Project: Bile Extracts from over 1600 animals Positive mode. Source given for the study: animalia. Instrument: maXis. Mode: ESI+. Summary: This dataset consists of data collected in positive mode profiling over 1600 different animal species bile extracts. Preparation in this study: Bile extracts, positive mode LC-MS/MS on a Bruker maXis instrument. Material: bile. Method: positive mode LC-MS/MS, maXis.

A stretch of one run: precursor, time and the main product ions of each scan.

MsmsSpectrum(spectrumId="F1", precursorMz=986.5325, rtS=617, peak_mz=[146.9829, 226.9496, 577.5212, 578.5289, 599.4991, 600.4927, 601.4984, 723.4891, 724.4949, 782.5645, 783.5699, 784.5715, 850.5477], rel_int=[354, 42, 62, 40, 258, 72, 35, 340, 138, 999, 516, 120, 70])

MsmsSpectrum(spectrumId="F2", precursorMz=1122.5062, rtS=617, peak_mz=[184.0704, 226.9580, 599.4957, 723.5012, 725.5460, 726.5170, 782.4241, 782.4862, 782.5649, 783.4825, 783.5624, 784.4338, 784.5027, 784.5736, 785.5744, 808.5696, 850.4570, 850.5567, 851.4698, 851.5479, 852.5110, 852.5775, 918.4956, 918.5528, 919.4897, 919.5488, 986.5328, 1054.5210], rel_int=[71, 52, 45, 119, 68, 42, 90, 245, 999, 101, 447, 33, 33, 181, 48, 63, 64, 369, 48, 211, 38, 61, 46, 66, 43, 58, 72, 35])

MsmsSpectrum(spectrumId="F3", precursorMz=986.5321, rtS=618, peak_mz=[146.9834, 577.5174, 599.5083, 600.4976, 723.4092, 723.4900, 724.4953, 725.4883, 782.5653, 783.3920, 783.5692, 784.5781, 850.5495], rel_int=[316, 98, 134, 71, 62, 312, 142, 36, 999, 55, 524, 108, 86])

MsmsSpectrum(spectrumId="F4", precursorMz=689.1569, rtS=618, peak_mz=[149.0509, 153.0552, 167.0586, 184.0749, 216.9129, 225.0388, 226.0481, 226.9506, 239.0994, 285.0032, 299.0493, 299.0781, 321.2210, 357.0740, 359.0227, 360.0354, 361.0289, 420.9900, 685.4203, 685.5806, 686.2230, 686.3512, 686.4357, 686.5880, 687.4415, 687.5317, 687.5908, 689.1546], rel_int=[40, 51, 78, 42, 43, 46, 78, 112, 43, 57, 47, 43, 40, 67, 109, 106, 69, 40, 190, 46, 42, 46, 177, 85, 171, 62, 106, 999])

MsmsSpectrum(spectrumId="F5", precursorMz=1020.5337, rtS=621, peak_mz=[158.9566, 226.9504, 339.9715, 369.8534, 430.8934, 600.4838, 631.9253, 723.4650, 780.5767, 781.4930, 782.4359, 782.5698, 783.4728, 783.5648, 784.5373, 784.5789, 785.5818, 808.6017, 809.5809, 850.5454, 851.5370, 877.5974, 918.5318], rel_int=[65, 137, 47, 49, 59, 62, 46, 71, 52, 46, 71, 999, 78, 450, 80, 130, 55, 45, 43, 206, 105, 46, 44])

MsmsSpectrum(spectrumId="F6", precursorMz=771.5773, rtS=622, peak_mz=[146.9855, 184.0750, 185.0767, 226.8973, 226.9506, 294.9521, 362.9164, 430.9125, 577.5278, 578.5596, 599.5015, 704.6116, 705.5984, 710.4675, 723.4288, 723.4974, 760.4794, 760.5894, 761.6048, 768.5422, 769.5516, 769.6130], rel_int=[117, 999, 86, 34, 215, 50, 112, 44, 41, 34, 72, 42, 36, 30, 30, 62, 36, 125, 41, 49, 49, 68])

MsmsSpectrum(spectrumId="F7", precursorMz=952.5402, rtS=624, peak_mz=[135.0249, 200.9467, 216.9254, 226.9561, 336.9203, 362.9345, 430.8902, 498.9130, 566.8763, 578.5250, 599.5030, 682.8166, 723.4849, 724.4331, 724.5010, 725.5430, 780.5402, 782.4487, 782.5624, 783.5723, 784.6016, 786.5732, 809.6317, 850.5526, 851.5167, 851.5782, 919.4894, 949.6630], rel_int=[58, 65, 66, 194, 81, 92, 59, 69, 84, 54, 80, 60, 151, 71, 118, 97, 74, 89, 999, 493, 86, 60, 56, 183, 55, 168, 59, 69])

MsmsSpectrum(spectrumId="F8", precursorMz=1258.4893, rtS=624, peak_mz=[146.9821, 430.9083, 474.9499, 599.5151, 723.3460, 723.4906, 724.4612, 724.5074, 727.5733, 782.3017, 782.5638, 783.4666, 783.5788, 784.5391, 784.5860, 785.5691, 808.5726, 850.5522, 851.0567, 851.5339, 919.5228, 983.5637], rel_int=[104, 61, 53, 79, 61, 131, 80, 129, 67, 67, 999, 101, 588, 90, 94, 85, 164, 328, 53, 104, 60, 56])

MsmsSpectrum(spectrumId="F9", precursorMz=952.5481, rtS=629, peak_mz=[146.9792, 216.9319, 226.9534, 270.9793, 599.5023, 600.4915, 616.5968, 723.4775, 724.4891, 725.5408, 782.5635, 783.2838, 783.4614, 783.5666, 784.5716, 850.4796, 850.5591, 851.5816], rel_int=[84, 54, 244, 73, 57, 94, 51, 91, 116, 65, 999, 60, 83, 502, 175, 61, 136, 53])

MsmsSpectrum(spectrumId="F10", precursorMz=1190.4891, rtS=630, peak_mz=[226.9420, 226.9601, 362.9184, 430.9164, 566.8932, 599.5049, 600.5055, 723.4125, 723.4833, 724.4998, 726.5540, 780.5311, 782.2652, 782.4201, 782.5680, 783.4750, 783.5710, 784.5698, 808.5679, 809.5814, 824.5118, 832.5869, 850.4583, 850.5599, 851.4939, 851.5618, 918.5552, 919.5398], rel_int=[60, 56, 41, 38, 41, 34, 68, 42, 112, 70, 36, 41, 33, 68, 999, 123, 519, 170, 138, 52, 46, 37, 41, 238, 62, 115, 94, 40])

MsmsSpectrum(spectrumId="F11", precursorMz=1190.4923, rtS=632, peak_mz=[137.0621, 146.9824, 226.9522, 362.9268, 430.8940, 599.4841, 600.5137, 625.5187, 723.4533, 723.4954, 724.4814, 725.5546, 782.4542, 782.5681, 783.3455, 783.4783, 783.5652, 784.5079, 784.5729, 785.5580, 791.5654, 808.5873, 809.6014, 850.4966, 850.5468, 851.5677, 852.5771, 918.4564], rel_int=[35, 90, 54, 44, 37, 36, 60, 35, 66, 124, 60, 68, 113, 999, 39, 92, 344, 36, 179, 40, 35, 57, 53, 69, 167, 116, 34, 39])

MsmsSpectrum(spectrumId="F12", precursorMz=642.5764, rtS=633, peak_mz=[115.0403, 200.9258, 226.9473, 251.1714, 283.1070, 283.2551, 290.8621, 311.2917, 312.1647, 427.0453, 437.1173, 447.2597, 447.4641, 642.5714], rel_int=[50, 52, 65, 58, 52, 101, 51, 93, 51, 51, 52, 69, 52, 999])
